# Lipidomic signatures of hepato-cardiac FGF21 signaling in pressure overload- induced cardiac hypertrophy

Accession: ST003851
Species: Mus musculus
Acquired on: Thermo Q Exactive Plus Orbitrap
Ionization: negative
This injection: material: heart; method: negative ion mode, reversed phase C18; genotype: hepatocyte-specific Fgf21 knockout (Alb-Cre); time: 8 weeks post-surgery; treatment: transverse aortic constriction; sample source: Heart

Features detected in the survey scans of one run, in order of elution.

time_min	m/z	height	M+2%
6.21	369.036	6.3e4	-
6.21	806.535	6.2e4	-
6.22	177.859	3.0e5	-
6.22	810.567	1.8e5	-
6.22	210.848	1.6e5	-
6.22	335.857	1.1e5	-
6.22	161.912	1.0e5	-
6.22	861.594	9.1e4	-
6.22	243.906	8.2e4	-
6.22	367.004	6.2e4	-
6.22	202.856	6.1e4	-
6.22	293.179	5.8e4	-
6.23	789.696	3.2e5	-
6.23	182.860	1.9e5	-
6.23	182.855	1.6e5	-
6.23	205.877	1.1e5	-
6.23	341.004	8.0e4	-
6.23	212.997	7.5e4	-
6.23	202.993	7.4e4	-
6.23	247.824	7.3e4	-
6.23	235.145	6.5e4	-
6.23	297.146	5.8e4	-
6.23	219.004	5.8e4	-
6.25	209.849	1.9e5	-
6.25	214.851	1.2e5	-
6.25	180.855	1.2e5	-
6.25	179.856	1.1e5	-
6.25	760.522	7.1e4	-
6.25	152.885	6.5e4	-
6.26	911.438	3.0e5	-
6.26	178.856	6.3e4	-
6.27	629.025	6.2e4	-
6.27	491.054	6.2e4	-
6.30	910.439	2.1e5	-
6.30	1063.433	1.2e5	-
6.30	1061.431	9.9e4	-
6.30	1060.432	9.3e4	-
6.30	559.041	7.9e4	-
6.30	409.013	6.9e4	-
6.30	431.016	6.0e4	-
6.32	912.440	2.6e5	-
6.32	780.518	1.5e5	-
6.32	895.544	1.4e5	-
6.32	831.499	1.1e5	-
6.32	776.525	7.9e4	-
6.32	705.057	6.7e4	-
6.32	296.997	6.0e4	-
6.33	902.592	3.3e5	-
6.33	381.020	9.3e4	-
6.33	483.009	8.3e4	-
6.34	495.029	1.2e5	-
6.34	317.007	1.2e5	-
6.34	255.233	1.0e5	-
6.34	231.931	9.7e4	-
6.34	611.034	9.3e4	-
6.34	577.031	8.6e4	-
6.34	763.200	8.5e4	-
6.34	605.026	8.4e4	-
6.34	279.164	8.1e4	-
6.34	723.049	7.6e4	-
6.34	315.027	7.0e4	-
6.34	491.017	6.3e4	-
6.35	830.496	1.8e5	-
6.35	843.551	1.6e5	-
6.35	579.027	1.1e5	-
6.35	413.026	1.0e5	-
6.35	415.022	9.4e4	-
6.35	557.062	7.9e4	-
6.35	284.999	6.9e4	-
6.35	429.017	6.8e4	-
6.35	539.035	6.7e4	-
6.35	170.990	6.5e4	-
6.36	860.440	2.9e5	-
6.36	806.535	2.1e5	-
6.36	267.009	1.3e5	-
6.36	373.012	1.0e5	-
6.36	299.016	8.5e4	-
6.36	477.038	8.1e4	-
6.36	363.029	7.5e4	-
6.36	529.031	7.1e4	-
6.37	212.849	2.5e5	-
6.37	367.004	8.7e4	-
6.37	315.007	7.2e4	-
6.39	349.013	1.1e5	-
6.39	214.846	9.1e4	-
6.39	231.004	7.8e4	-
6.39	248.826	5.8e4	-
6.40	975.491	1.4e5	-
6.40	816.533	1.4e5	-
6.40	235.003	9.5e4	-
6.40	974.491	8.1e4	-
6.40	212.997	8.1e4	-
6.40	164.996	7.4e4	-
6.40	403.022	7.1e4	-
6.40	557.025	6.4e4	-
6.41	758.514	2.6e5	-
6.41	742.633	9.0e4	-
6.41	820.423	9.0e4	-
6.41	807.538	8.2e4	-
6.41	778.552	7.2e4	-
